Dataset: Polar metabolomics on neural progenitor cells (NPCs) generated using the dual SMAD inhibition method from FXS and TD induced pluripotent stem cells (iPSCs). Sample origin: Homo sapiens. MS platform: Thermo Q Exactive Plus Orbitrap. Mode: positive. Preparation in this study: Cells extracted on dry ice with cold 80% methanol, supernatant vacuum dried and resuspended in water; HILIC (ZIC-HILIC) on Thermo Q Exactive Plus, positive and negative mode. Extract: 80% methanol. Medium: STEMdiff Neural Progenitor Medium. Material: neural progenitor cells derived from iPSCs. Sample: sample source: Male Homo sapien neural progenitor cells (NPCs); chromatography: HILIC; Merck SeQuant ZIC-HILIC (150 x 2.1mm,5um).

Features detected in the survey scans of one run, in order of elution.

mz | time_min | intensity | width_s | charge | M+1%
621.443 | 10.49 | 3.0e5 | 14 | - | -
621.318 | 10.49 | 3.0e5 | 16 | - | -
300.891 | 10.49 | 1.9e5 | 23 | - | -
278.909 | 10.49 | 1.6e5 | 20 | - | -
218.984 | 10.49 | 1.4e5 | 56 | - | -
827.754 | 10.49 | 8.8e4 | 14 | - | -
440.824 | 10.49 | 6.9e4 | 19 | - | -
278.881 | 10.49 | 4.8e4 | 14 | - | -
241.216 | 10.49 | 3.8e4 | 10 | - | -
251.185 | 10.49 | 3.7e4 | 14 | - | -
262.907 | 10.52 | 2.4e5 | 22 | - | -
380.857 | 10.52 | 2.1e5 | 22 | - | -
710.506 | 10.52 | 2.1e5 | 17 | - | -
340.081 | 10.52 | 2.0e5 | 10 | - | -
379.915 | 10.52 | 1.8e5 | 22 | - | -
290.098 | 10.52 | 8.6e4 | 13 | - | -
158.922 | 10.52 | 7.3e4 | 29 | - | -
993.503 | 10.52 | 6.2e4 | 13 | - | -
322.873 | 10.52 | 5.9e4 | 14 | - | -
316.894 | 10.52 | 5.8e4 | 19 | - | -
169.122 | 10.52 | 4.9e4 | 24 | - | -
168.102 | 10.52 | 4.8e4 | 14 | - | -
382.865 | 10.52 | 4.5e4 | 14 | - | -
240.925 | 10.52 | 4.4e4 | 14 | - | -
130.123 | 10.52 | 3.7e4 | 14 | - | -
621.193 | 10.54 | 3.1e5 | 12 | 2 | 53
621.568 | 10.54 | 2.5e5 | 12 | - | -
827.921 | 10.54 | 2.5e5 | 14 | 3 | 97
709.647 | 10.54 | 2.4e5 | 19 | - | -
175.144 | 10.54 | 1.8e5 | 17 | - | -
281.939 | 10.54 | 6.8e4 | 20 | - | -
456.840 | 10.54 | 6.0e4 | 17 | - | -
275.934 | 10.54 | 5.2e4 | 13 | - | -
297.916 | 10.54 | 4.5e4 | 16 | - | -
171.157 | 10.54 | 3.8e4 | 10 | - | -
710.363 | 10.57 | 2.7e5 | 17 | - | -
621.819 | 10.57 | 1.1e5 | 14 | - | -
254.938 | 10.57 | 5.5e4 | 22 | - | -
183.149 | 10.57 | 4.3e4 | 22 | - | -
260.020 | 10.59 | 7.9e4 | 9 | - | -
114.128 | 10.59 | 5.7e4 | 45 | - | -
217.950 | 10.59 | 5.2e4 | 20 | - | -
232.169 | 10.59 | 4.9e4 | 17 | - | -
389.345 | 10.59 | 4.8e4 | 49 | - | -
172.146 | 10.59 | 4.6e4 | 36 | - | -
223.954 | 10.59 | 4.6e4 | 19 | - | -
191.093 | 10.59 | 4.3e4 | 13 | - | -
356.887 | 10.59 | 3.7e4 | 16 | - | -
828.422 | 10.61 | 2.5e5 | 16 | - | -
220.925 | 10.61 | 1.4e5 | 23 | - | -
303.921 | 10.61 | 5.7e4 | 19 | - | -
407.086 | 10.61 | 4.6e4 | 7 | - | -
313.175 | 10.61 | 3.9e4 | 19 | - | -
169.086 | 10.61 | 3.6e4 | 19 | - | -
355.018 | 10.61 | 3.6e4 | 6 | - | -
146.154 | 10.64 | 5.7e4 | 19 | - | -
199.169 | 10.64 | 4.9e4 | 40 | - | -
273.189 | 10.64 | 4.5e4 | 60 | - | -
187.180 | 10.64 | 4.1e4 | 13 | - | -
122.006 | 10.64 | 4.0e4 | 17 | - | -
99.044 | 10.64 | 3.9e4 | 10 | - | -
187.097 | 10.64 | 3.9e4 | 6 | - | -
222.149 | 10.64 | 3.5e4 | 19 | - | -
164.930 | 10.66 | 1.2e5 | 26 | - | -
142.939 | 10.66 | 5.9e4 | 6 | - | -
244.033 | 10.66 | 4.9e4 | 13 | - | -
197.153 | 10.66 | 4.1e4 | 14 | - | -
161.082 | 10.66 | 3.9e4 | 9 | - | -
319.923 | 10.66 | 3.9e4 | 6 | - | -
710.650 | 10.69 | 8.2e4 | 20 | - | -
236.164 | 10.69 | 3.9e4 | 32 | - | -
228.196 | 10.69 | 3.6e4 | 17 | - | -
123.092 | 10.69 | 3.3e4 | 13 | - | -
590.089 | 10.71 | 5.2e4 | 6 | - | -
248.076 | 10.73 | 3.1e5 | 10 | - | -
657.122 | 10.73 | 2.0e5 | 13 | 1 | 32
259.092 | 10.73 | 1.7e5 | 9 | - | -
262.050 | 10.73 | 1.6e5 | 16 | - | -
293.134 | 10.73 | 1.1e5 | 10 | - | -
250.051 | 10.73 | 6.6e4 | 26 | - | -
691.060 | 10.73 | 6.3e4 | 10 | - | -
223.173 | 10.73 | 6.3e4 | 50 | - | -
749.081 | 10.73 | 6.0e4 | 10 | - | -
139.050 | 10.73 | 5.8e4 | 200 | - | -
213.094 | 10.73 | 5.4e4 | 66 | - | -
362.211 | 10.73 | 4.4e4 | 46 | - | -
175.119 | 10.73 | 3.9e4 | 9 | - | -
277.103 | 10.76 | 4.6e5 | 10 | 1 | 15
146.165 | 10.76 | 2.1e5 | 20 | - | -
651.114 | 10.76 | 1.7e5 | 11 | - | -
70.571 | 10.76 | 9.2e4 | 10 | - | -
142.061 | 10.76 | 4.9e4 | 96 | - | -
284.961 | 10.76 | 4.3e4 | 20 | - | -
142.142 | 10.76 | 4.1e4 | 13 | - | -
143.118 | 10.76 | 3.7e4 | 11 | - | -
310.095 | 10.76 | 3.4e4 | 14 | - | -
188.176 | 10.78 | 3.1e5 | 59 | - | -
669.078 | 10.78 | 2.9e5 | 11 | 1 | 38
308.082 | 10.78 | 1.7e5 | 10 | - | -
309.165 | 10.78 | 1.3e5 | 13 | - | -
484.116 | 10.78 | 1.1e5 | 11 | - | -
657.149 | 10.78 | 8.7e4 | 11 | - | -
147.055 | 10.78 | 3.7e4 | 11 | - | -
733.105 | 10.81 | 1.1e5 | 14 | 1 | 49
257.153 | 10.81 | 8.4e4 | 73 | - | -
212.105 | 10.81 | 5.8e4 | 19 | - | -
176.092 | 10.81 | 4.9e4 | 118 | - | -
85.040 | 10.81 | 4.3e4 | 7 | - | -
186.149 | 10.81 | 3.5e4 | 13 | - | -
358.233 | 10.81 | 3.3e4 | 17 | - | -
755.089 | 10.83 | 6.4e4 | 13 | - | -
164.128 | 10.83 | 5.6e4 | 16 | - | -
120.056 | 10.83 | 4.6e4 | 30 | - | -
306.075 | 10.83 | 4.2e4 | 7 | - | -
182.092 | 10.83 | 3.9e4 | 52 | - | -
263.087 | 10.85 | 5.4e5 | 13 | 1 | 13
245.076 | 10.85 | 2.4e5 | 11 | - | -
711.126 | 10.85 | 8.6e4 | 9 | - | -
388.181 | 10.85 | 7.8e4 | 47 | - | -
188.128 | 10.85 | 7.0e4 | 82 | - | -
122.060 | 10.85 | 4.8e4 | 13 | - | -
159.100 | 10.85 | 4.2e4 | 26 | - | -
181.097 | 10.85 | 3.9e4 | 17 | - | -
271.053 | 10.88 | 3.9e5 | 12 | - | -
407.269 | 10.88 | 2.6e5 | 394 | 1 | 31
212.084 | 10.88 | 8.1e4 | 55 | - | -
285.069 | 10.88 | 7.6e4 | 11 | - | -
287.027 | 10.88 | 5.8e4 | 9 | - | -
516.425 | 10.88 | 5.7e4 | 72 | - | -
130.123 | 10.88 | 5.0e4 | 17 | - | -
231.061 | 10.88 | 4.0e4 | 7 | - | -
278.909 | 10.90 | 6.6e4 | 50 | - | -
144.077 | 10.90 | 4.5e4 | 53 | - | -
167.118 | 10.90 | 4.0e4 | 16 | - | -
208.169 | 10.90 | 3.5e4 | 16 | - | -
142.939 | 10.93 | 2.2e5 | 12 | - | -
164.920 | 10.93 | 8.5e4 | 10 | - | -
300.974 | 10.93 | 7.3e4 | 6 | - | -
262.888 | 10.93 | 7.1e4 | 6 | - | -
244.023 | 10.93 | 6.1e4 | 6 | - | -
262.897 | 10.93 | 5.6e4 | 6 | - | -
259.021 | 10.93 | 4.5e4 | 7 | - | -
186.008 | 10.93 | 4.1e4 | 37 | - | -
547.971 | 10.95 | 2.6e5 | 13 | 1 | 25
444.031 | 10.95 | 1.6e5 | 27 | - | -
267.173 | 10.95 | 1.6e5 | 75 | - | -
528.941 | 10.95 | 1.4e5 | 10 | - | -
530.033 | 10.95 | 1.1e5 | 12 | - | -
626.904 | 10.95 | 7.2e4 | 12 | - | -
202.997 | 10.95 | 5.8e4 | 7 | - | -
566.924 | 10.95 | 4.7e4 | 9 | - | -
150.066 | 10.95 | 4.6e4 | 47 | - | -
106.087 | 10.95 | 4.5e4 | 101 | - | -
141.077 | 10.95 | 4.2e4 | 12 | - | -
169.086 | 10.95 | 4.1e4 | 10 | - | -
137.107 | 10.95 | 3.9e4 | 22 | - | -
135.066 | 10.95 | 3.7e4 | 12 | - | -
290.269 | 10.95 | 3.5e4 | 14 | - | -
506.959 | 10.97 | 3.2e5 | 13 | - | -
506.944 | 10.97 | 1.4e5 | 14 | 1 | 34
604.921 | 10.97 | 1.4e5 | 12 | - | -
215.154 | 10.97 | 7.4e4 | 20 | - | -
216.123 | 10.97 | 4.7e4 | 36 | - | -
121.076 | 10.97 | 4.6e4 | 45 | - | -
277.179 | 10.97 | 3.2e4 | 10 | - | -
127.062 | 11.00 | 3.7e4 | 14 | - | -
278.012 | 11.02 | 5.3e4 | 9 | - | -
215.016 | 11.05 | 5.4e5 | 13 | - | -
236.998 | 11.05 | 1.9e5 | 10 | - | -
256.030 | 11.05 | 1.2e5 | 13 | - | -
243.026 | 11.05 | 1.0e5 | 17 | - | -
225.016 | 11.05 | 5.9e4 | 12 | - | -
185.154 | 11.05 | 5.0e4 | 29 | - | -
284.961 | 11.05 | 4.7e4 | 29 | - | -
171.141 | 11.05 | 4.5e4 | 118 | - | -
207.138 | 11.05 | 4.4e4 | 10 | - | -
436.342 | 11.05 | 4.4e4 | 47 | - | -
251.070 | 11.05 | 4.1e4 | 16 | - | -
183.149 | 11.05 | 3.8e4 | 24 | - | -
143.048 | 11.05 | 3.5e4 | 17 | - | -
297.056 | 11.07 | 1.7e5 | 13 | - | -
286.053 | 11.07 | 1.0e5 | 13 | - | -
354.007 | 11.07 | 7.0e4 | 9 | - | -
171.076 | 11.07 | 4.7e4 | 36 | - | -
121.101 | 11.07 | 3.9e4 | 17 | - | -
309.129 | 11.09 | 2.8e5 | 13 | - | -
382.959 | 11.09 | 9.3e4 | 13 | - | -
127.039 | 11.09 | 5.9e4 | 19 | - | -
168.102 | 11.09 | 4.8e4 | 27 | - | -
213.148 | 11.09 | 4.1e4 | 24 | - | -
228.196 | 11.09 | 3.6e4 | 16 | - | -
251.164 | 11.09 | 3.5e4 | 12 | - | -
264.071 | 11.12 | 3.5e5 | 13 | - | -
400.970 | 11.12 | 2.4e5 | 17 | - | -
386.061 | 11.12 | 1.5e5 | 16 | - | -
460.949 | 11.12 | 1.1e5 | 14 | - | -
403.999 | 11.12 | 9.6e4 | 20 | - | -
378.959 | 11.12 | 8.1e4 | 13 | - | -
482.931 | 11.12 | 7.8e4 | 17 | - | -
161.128 | 11.12 | 7.5e4 | 22 | - | -
422.951 | 11.12 | 7.2e4 | 13 | - | -
400.941 | 11.12 | 6.7e4 | 20 | - | -
286.958 | 11.12 | 5.6e4 | 27 | - | -
227.200 | 11.12 | 5.4e4 | 35 | - | -
558.926 | 11.12 | 4.5e4 | 12 | - | -
226.122 | 11.12 | 4.2e4 | 30 | - | -
99.044 | 11.12 | 3.9e4 | 29 | - | -
97.085 | 11.12 | 3.7e4 | 24 | - | -
120.089 | 11.14 | 3.6e4 | 12 | - | -
384.967 | 11.16 | 3.7e5 | 22 | - | -
440.962 | 11.16 | 1.8e5 | 17 | - | -
406.949 | 11.16 | 8.3e4 | 27 | - | -
702.981 | 11.16 | 7.5e4 | 10 | - | -
724.962 | 11.16 | 5.4e4 | 9 | - | -
425.981 | 11.16 | 5.1e4 | 14 | - | -
580.908 | 11.16 | 4.7e4 | 13 | - | -
204.087 | 11.16 | 4.7e4 | 58 | - | -
187.180 | 11.16 | 4.7e4 | 32 | - | -
241.179 | 11.16 | 4.2e4 | 27 | - | -
194.154 | 11.16 | 4.0e4 | 24 | - | -
606.084 | 11.19 | 1.3e5 | 12 | - | -
298.187 | 11.19 | 6.7e4 | 23 | - | -
285.200 | 11.19 | 6.1e4 | 122 | - | -
188.092 | 11.19 | 5.1e4 | 105 | - | -
182.118 | 11.19 | 3.9e4 | 24 | - | -
166.123 | 11.19 | 3.7e4 | 14 | - | -
524.900 | 11.21 | 6.3e4 | 16 | - | -
400.244 | 11.21 | 3.6e4 | 12 | - | -
158.137 | 11.21 | 3.1e4 | 13 | - | -
244.033 | 11.24 | 5.9e4 | 89 | - | -
99.067 | 11.24 | 5.1e4 | 124 | - | -
200.164 | 11.24 | 4.5e4 | 73 | - | -
201.123 | 11.24 | 4.0e4 | 36 | - | -
135.067 | 11.24 | 3.6e4 | 10 | - | -
483.991 | 11.26 | 3.4e5 | 14 | - | -
505.975 | 11.26 | 6.6e4 | 14 | - | -
505.960 | 11.28 | 5.7e4 | 9 | - | -
139.075 | 11.28 | 4.8e4 | 36 | - | -
171.157 | 11.28 | 4.0e4 | 32 | - | -
164.107 | 11.28 | 3.6e4 | 29 | - | -
214.253 | 11.31 | 6.2e4 | 152 | - | -
142.142 | 11.31 | 3.7e4 | 17 | - | -
83.050 | 11.33 | 4.5e4 | 49 | - | -
256.263 | 11.33 | 4.0e4 | 14 | - | -
125.060 | 11.33 | 3.6e4 | 13 | - | -
353.003 | 11.36 | 6.9e4 | 13 | - | -
197.153 | 11.36 | 5.3e4 | 79 | - | -
159.100 | 11.36 | 5.0e4 | 20 | - | -
122.060 | 11.36 | 4.0e4 | 22 | - | -
263.087 | 11.38 | 2.7e5 | 10 | - | -
344.049 | 11.38 | 1.2e5 | 9 | - | -
137.107 | 11.38 | 5.1e4 | 12 | - | -
181.097 | 11.38 | 4.6e4 | 32 | - | -
186.149 | 11.38 | 4.5e4 | 45 | - | -
100.025 | 11.38 | 3.8e4 | 27 | - | -
270.315 | 11.38 | 3.7e4 | 35 | - | -
328.075 | 11.40 | 5.5e5 | 10 | - | -
259.957 | 11.40 | 4.9e4 | 59 | - | -
97.065 | 11.40 | 4.8e4 | 94 | - | -
109.065 | 11.40 | 3.9e4 | 13 | - | -
185.154 | 11.43 | 3.6e4 | 26 | - | -
379.916 | 11.45 | 7.4e4 | 84 | - | -
380.857 | 11.45 | 6.0e4 | 75 | - | -
130.123 | 11.45 | 4.1e4 | 30 | - | -
124.052 | 11.45 | 3.8e4 | 20 | - | -
297.242 | 11.45 | 3.8e4 | 17 | - | -
169.086 | 11.45 | 3.8e4 | 33 | - | -
175.131 | 11.45 | 3.2e4 | 10 | - | -
203.006 | 11.48 | 5.0e5 | 135 | - | -
300.891 | 11.48 | 1.5e5 | 78 | - | -
322.965 | 11.48 | 5.3e4 | 75 | - | -
232.169 | 11.48 | 3.6e4 | 10 | - | -
171.101 | 11.48 | 2.9e4 | 13 | - | -
137.082 | 11.50 | 1.3e5 | 204 | - | -
322.873 | 11.50 | 5.1e4 | 53 | - | -
141.077 | 11.50 | 4.5e4 | 16 | - | -
85.040 | 11.50 | 4.1e4 | 37 | - | -
161.082 | 11.50 | 3.8e4 | 29 | - | -
226.180 | 11.50 | 3.5e4 | 36 | - | -
196.118 | 11.50 | 3.5e4 | 16 | - | -
218.139 | 11.50 | 3.2e4 | 16 | - | -
158.922 | 11.55 | 7.5e4 | 89 | - | -
164.008 | 11.55 | 4.5e4 | 58 | - | -
271.226 | 11.55 | 4.3e4 | 26 | - | -
284.888 | 11.55 | 4.2e4 | 29 | - | -
251.185 | 11.55 | 4.1e4 | 19 | - | -
212.084 | 11.55 | 4.1e4 | 9 | - | -
446.083 | 11.57 | 2.1e5 | 12 | - | -
117.074 | 11.57 | 1.4e5 | 30 | - | -
156.149 | 11.57 | 5.5e4 | 153 | - | -
171.157 | 11.57 | 4.2e4 | 13 | - | -
212.106 | 11.57 | 3.9e4 | 30 | - | -
389.345 | 11.57 | 3.8e4 | 22 | - | -
115.087 | 11.60 | 5.6e5 | 26 | 1 | 7
369.249 | 11.60 | 2.5e5 | 19 | 1 | 22
177.087 | 11.60 | 5.0e4 | 16 | - | -
82.066 | 11.60 | 4.5e4 | 65 | - | -
544.457 | 11.60 | 4.2e4 | 17 | - | -
185.128 | 11.62 | 1.7e5 | 23 | - | -
205.004 | 11.62 | 8.6e4 | 97 | - | -
191.093 | 11.62 | 4.7e4 | 98 | - | -
226.122 | 11.62 | 4.5e4 | 12 | - | -
213.094 | 11.62 | 3.9e4 | 13 | - | -
466.112 | 11.65 | 1.1e5 | 13 | - | -
340.884 | 11.65 | 5.9e4 | 75 | - | -
380.894 | 11.65 | 3.8e4 | 13 | - | -
201.160 | 11.65 | 3.7e4 | 19 | - | -
306.075 | 11.67 | 3.8e5 | 13 | - | -
328.057 | 11.67 | 1.2e5 | 12 | - | -
315.272 | 11.67 | 5.4e4 | 228 | - | -
135.067 | 11.67 | 4.3e4 | 22 | - | -
186.222 | 11.67 | 3.9e4 | 26 | - | -
181.031 | 11.67 | 3.7e4 | 14 | - | -
302.196 | 11.67 | 3.2e4 | 10 | - | -
183.149 | 11.69 | 4.5e4 | 27 | - | -
99.044 | 11.69 | 3.7e4 | 27 | - | -
143.048 | 11.72 | 4.4e4 | 27 | - | -
269.247 | 11.72 | 3.8e4 | 22 | - | -
439.882 | 11.72 | 3.8e4 | 24 | - | -
357.249 | 11.74 | 9.7e4 | 23 | - | -
178.097 | 11.74 | 5.0e4 | 81 | - | -
406.145 | 11.74 | 4.3e4 | 7 | - | -
197.117 | 11.74 | 3.6e4 | 13 | - | -
359.916 | 11.77 | 6.4e4 | 62 | - | -
213.148 | 11.77 | 4.3e4 | 48 | - | -
130.123 | 11.77 | 3.7e4 | 9 | - | -
255.232 | 11.77 | 3.5e4 | 12 | - | -
179.129 | 11.79 | 7.1e4 | 20 | - | -
190.050 | 11.79 | 4.8e4 | 23 | - | -
362.211 | 11.79 | 4.0e4 | 9 | - | -
123.051 | 11.79 | 3.0e4 | 16 | - | -
189.135 | 11.81 | 1.2e5 | 20 | - | -
157.170 | 11.81 | 1.1e5 | 68 | - | -
228.196 | 11.81 | 4.3e4 | 17 | - | -
140.071 | 11.81 | 4.0e4 | 62 | - | -
191.139 | 11.81 | 4.0e4 | 22 | - | -
211.169 | 11.81 | 3.9e4 | 17 | - | -
96.081 | 11.84 | 5.4e5 | 241 | - | -
250.038 | 11.84 | 1.3e5 | 17 | - | -
242.999 | 11.84 | 8.5e4 | 79 | - | -
183.975 | 11.84 | 7.2e4 | 82 | - | -
181.097 | 11.84 | 5.1e4 | 20 | - | -
200.128 | 11.84 | 4.7e4 | 52 | - | -
152.107 | 11.84 | 4.7e4 | 14 | - | -
182.117 | 11.84 | 4.7e4 | 59 | - | -
236.164 | 11.84 | 4.5e4 | 46 | - | -
165.071 | 11.84 | 4.5e4 | 33 | - | -
278.880 | 11.84 | 4.2e4 | 33 | - | -
171.157 | 11.84 | 4.0e4 | 23 | - | -
124.938 | 11.84 | 3.5e4 | 23 | - | -
169.122 | 11.86 | 5.7e4 | 98 | - | -
164.107 | 11.86 | 4.0e4 | 26 | - | -
436.342 | 11.86 | 3.8e4 | 36 | - | -
405.009 | 11.89 | 1.3e5 | 13 | - | -
422.036 | 11.89 | 5.7e4 | 10 | - | -
121.076 | 11.89 | 5.1e4 | 43 | - | -
138.091 | 11.89 | 4.8e4 | 88 | - | -
127.050 | 11.89 | 4.7e4 | 128 | - | -
186.008 | 11.89 | 4.0e4 | 14 | - | -
603.024 | 11.91 | 9.9e4 | 12 | - | -
598.068 | 11.91 | 9.2e4 | 10 | - | -
96.056 | 11.91 | 4.8e4 | 111 | - | -
625.005 | 11.91 | 4.8e4 | 7 | - | -
516.425 | 11.91 | 3.7e4 | 23 | - | -
228.123 | 11.91 | 3.5e4 | 19 | - | -
523.998 | 11.93 | 2.4e5 | 17 | - | -
563.978 | 11.93 | 4.9e4 | 10 | - | -
153.066 | 11.93 | 4.4e4 | 49 | - | -
127.075 | 11.93 | 4.3e4 | 20 | - | -
226.122 | 11.93 | 4.3e4 | 27 | - | -
297.916 | 11.93 | 4.1e4 | 33 | - | -
185.154 | 11.93 | 4.0e4 | 9 | - | -
236.899 | 11.93 | 3.6e4 | 10 | - | -
147.055 | 11.93 | 3.3e4 | 26 | - | -
123.117 | 11.93 | 3.1e4 | 13 | - | -
286.958 | 11.96 | 4.6e4 | 61 | - | -
196.118 | 11.96 | 4.5e4 | 20 | - | -
124.052 | 11.96 | 4.0e4 | 19 | - | -
212.084 | 11.96 | 3.9e4 | 13 | - | -
613.158 | 11.96 | 3.8e4 | 16 | - | -
243.158 | 11.98 | 1.7e5 | 17 | - | -
545.981 | 11.98 | 6.4e4 | 17 | - | -
173.128 | 11.98 | 4.0e4 | 14 | - | -
544.457 | 11.98 | 3.4e4 | 14 | - | -
161.128 | 12.01 | 1.4e5 | 22 | - | -
271.226 | 12.01 | 5.3e4 | 26 | - | -
168.138 | 12.01 | 5.3e4 | 165 | - | -
380.894 | 12.01 | 4.2e4 | 20 | - | -
275.175 | 12.01 | 3.7e4 | 25 | - | -
213.185 | 12.05 | 4.9e4 | 88 | - | -
278.211 | 12.05 | 4.3e4 | 35 | - | -
198.124 | 12.05 | 4.1e4 | 16 | - | -
199.133 | 12.05 | 3.9e4 | 17 | - | -
124.938 | 12.05 | 3.6e4 | 25 | - | -
186.222 | 12.05 | 3.6e4 | 25 | - | -
210.149 | 12.08 | 4.6e4 | 109 | - | -
201.123 | 12.08 | 4.2e4 | 29 | - | -
142.052 | 12.08 | 4.1e4 | 33 | - | -
269.247 | 12.08 | 3.3e4 | 14 | - | -
276.920 | 12.08 | 3.1e4 | 13 | - | -
